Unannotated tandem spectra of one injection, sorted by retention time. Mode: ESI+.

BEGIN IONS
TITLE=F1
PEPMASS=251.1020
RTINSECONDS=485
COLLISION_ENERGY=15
112.856 6
115.053 4
119.020 6
155.201 5
161.022 5
172.991 9
177.050 4
200.849 5
217.162 6
251.102 100
END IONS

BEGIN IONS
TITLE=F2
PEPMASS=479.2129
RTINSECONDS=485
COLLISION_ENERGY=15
251.102 100
252.105 12
END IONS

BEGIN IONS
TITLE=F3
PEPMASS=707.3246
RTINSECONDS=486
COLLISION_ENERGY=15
251.101 100
252.107 32
335.347 17
386.748 15
403.139 22
459.987 15
479.213 71
495.172 15
572.542 18
707.325 83
END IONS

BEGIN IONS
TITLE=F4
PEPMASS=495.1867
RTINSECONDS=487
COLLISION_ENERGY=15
214.186 53
216.115 69
237.832 51
290.058 65
307.054 73
332.728 80
339.213 49
401.455 55
449.081 59
479.268 100
END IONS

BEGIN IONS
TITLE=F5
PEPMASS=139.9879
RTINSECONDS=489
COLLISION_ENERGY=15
100.958 46
102.952 44
104.130 54
105.931 41
106.004 51
108.038 58
108.965 82
114.078 100
115.101 46
126.124 95
END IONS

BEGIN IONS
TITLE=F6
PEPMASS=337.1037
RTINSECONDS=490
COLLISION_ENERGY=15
182.062 100
213.159 77
236.820 55
302.249 57
303.188 53
319.384 55
321.258 62
322.259 58
324.795 51
332.146 58
END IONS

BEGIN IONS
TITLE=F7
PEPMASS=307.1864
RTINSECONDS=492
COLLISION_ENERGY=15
162.098 83
183.106 87
193.123 72
197.933 78
209.873 83
210.883 83
225.000 74
232.859 100
233.211 91
263.158 74
END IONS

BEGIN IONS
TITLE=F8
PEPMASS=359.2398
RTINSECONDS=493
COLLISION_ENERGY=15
103.020 1
124.137 1
167.088 1
175.049 1
229.101 1
276.262 1
286.775 1
305.864 1
340.202 1
359.240 100
END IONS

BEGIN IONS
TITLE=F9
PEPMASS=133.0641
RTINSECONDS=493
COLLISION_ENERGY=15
117.068 100
122.032 83
125.960 40
133.063 32
END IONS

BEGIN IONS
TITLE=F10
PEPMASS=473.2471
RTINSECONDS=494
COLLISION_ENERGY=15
128.954 67
161.133 59
171.116 67
173.134 79
178.787 64
192.851 79
266.071 59
267.054 56
369.368 100
438.015 82
END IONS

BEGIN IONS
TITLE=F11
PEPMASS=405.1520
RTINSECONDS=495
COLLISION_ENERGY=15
133.932 62
156.976 100
170.996 74
182.970 64
239.797 36
266.981 69
350.330 38
367.173 38
END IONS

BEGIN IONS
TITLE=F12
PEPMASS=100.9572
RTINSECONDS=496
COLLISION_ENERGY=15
101.414 100
END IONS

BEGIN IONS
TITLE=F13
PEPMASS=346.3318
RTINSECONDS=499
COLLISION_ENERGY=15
115.009 63
115.055 100
137.073 54
147.120 63
148.084 63
157.102 68
212.238 66
213.128 66
225.126 54
230.128 63
END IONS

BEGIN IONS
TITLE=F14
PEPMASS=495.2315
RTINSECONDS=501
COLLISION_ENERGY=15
140.937 8
331.068 8
378.174 14
413.357 8
417.919 14
426.401 11
432.080 8
441.186 9
446.786 8
495.232 100
END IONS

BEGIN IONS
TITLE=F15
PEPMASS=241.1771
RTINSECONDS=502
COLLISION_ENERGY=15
116.927 64
129.070 100
143.951 53
160.990 53
166.068 47
185.108 61
190.882 94
218.795 42
END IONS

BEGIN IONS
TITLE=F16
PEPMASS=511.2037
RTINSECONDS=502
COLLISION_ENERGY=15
198.961 23
213.095 35
231.833 27
281.188 26
292.183 23
309.180 24
317.276 24
466.269 36
511.197 100
511.206 30
END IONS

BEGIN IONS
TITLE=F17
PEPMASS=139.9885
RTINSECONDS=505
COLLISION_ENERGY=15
115.052 100
127.335 91
127.375 91
END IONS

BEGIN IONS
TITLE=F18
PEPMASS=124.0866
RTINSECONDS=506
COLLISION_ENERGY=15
123.276 63
123.368 100
124.085 67
END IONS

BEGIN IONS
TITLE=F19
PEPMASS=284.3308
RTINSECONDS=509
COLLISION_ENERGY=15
114.119 35
117.070 42
129.931 58
130.886 40
147.926 39
174.859 34
225.779 42
245.073 40
260.167 47
284.328 100
END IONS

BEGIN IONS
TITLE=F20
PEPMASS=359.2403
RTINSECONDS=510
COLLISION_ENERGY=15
119.088 9
184.888 6
185.780 16
189.943 6
282.858 7
290.217 14
298.278 6
316.168 6
354.199 8
359.239 100
END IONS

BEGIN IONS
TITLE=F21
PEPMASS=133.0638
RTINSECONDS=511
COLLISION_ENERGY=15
108.992 100
119.030 36
131.052 56
133.066 51
END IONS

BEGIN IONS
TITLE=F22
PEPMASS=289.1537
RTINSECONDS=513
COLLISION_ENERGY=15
131.071 79
136.876 73
155.001 82
175.110 88
197.046 69
201.997 61
209.047 70
218.140 100
244.122 58
285.225 70
END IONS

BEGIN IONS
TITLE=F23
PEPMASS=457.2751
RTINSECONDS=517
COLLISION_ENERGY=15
248.816 2
283.262 1
325.151 2
364.287 1
368.407 1
393.798 2
407.177 1
422.257 2
453.366 2
457.277 100
END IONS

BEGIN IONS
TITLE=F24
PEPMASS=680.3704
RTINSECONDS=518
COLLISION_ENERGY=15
347.711 8
356.394 8
384.190 8
389.216 6
438.112 7
443.104 7
445.670 7
513.173 9
521.823 11
680.367 100
END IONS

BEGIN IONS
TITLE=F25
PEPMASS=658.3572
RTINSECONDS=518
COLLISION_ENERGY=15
219.174 6
221.137 5
315.181 4
426.843 5
436.831 4
449.226 5
580.162 6
599.616 5
631.502 6
658.358 100
END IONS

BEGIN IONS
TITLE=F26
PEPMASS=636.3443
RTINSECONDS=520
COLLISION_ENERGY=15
322.045 8
393.968 9
407.815 9
410.770 9
445.143 19
585.507 10
599.803 12
609.660 21
614.697 13
636.341 100
END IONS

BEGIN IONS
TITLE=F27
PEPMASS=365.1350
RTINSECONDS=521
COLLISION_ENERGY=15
243.103 8
259.240 4
290.930 3
319.315 4
328.226 3
346.703 4
355.872 3
362.750 3
362.954 5
365.135 100
END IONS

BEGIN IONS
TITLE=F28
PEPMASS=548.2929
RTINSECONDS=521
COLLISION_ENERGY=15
340.420 2
346.176 3
347.167 2
366.144 2
390.284 2
391.879 2
395.124 2
420.277 3
511.232 3
548.292 100
END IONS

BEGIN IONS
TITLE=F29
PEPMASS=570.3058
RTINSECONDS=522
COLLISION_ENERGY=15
164.923 14
283.262 45
314.038 17
331.887 17
409.243 14
421.676 27
553.528 22
558.139 14
561.990 14
570.308 100
END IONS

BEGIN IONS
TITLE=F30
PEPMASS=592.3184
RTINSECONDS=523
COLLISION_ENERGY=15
217.956 56
268.093 100
314.147 83
316.975 94
331.171 64
362.762 67
379.870 72
503.357 75
515.269 64
528.573 61
END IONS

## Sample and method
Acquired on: Waters SYNAPT G2-S
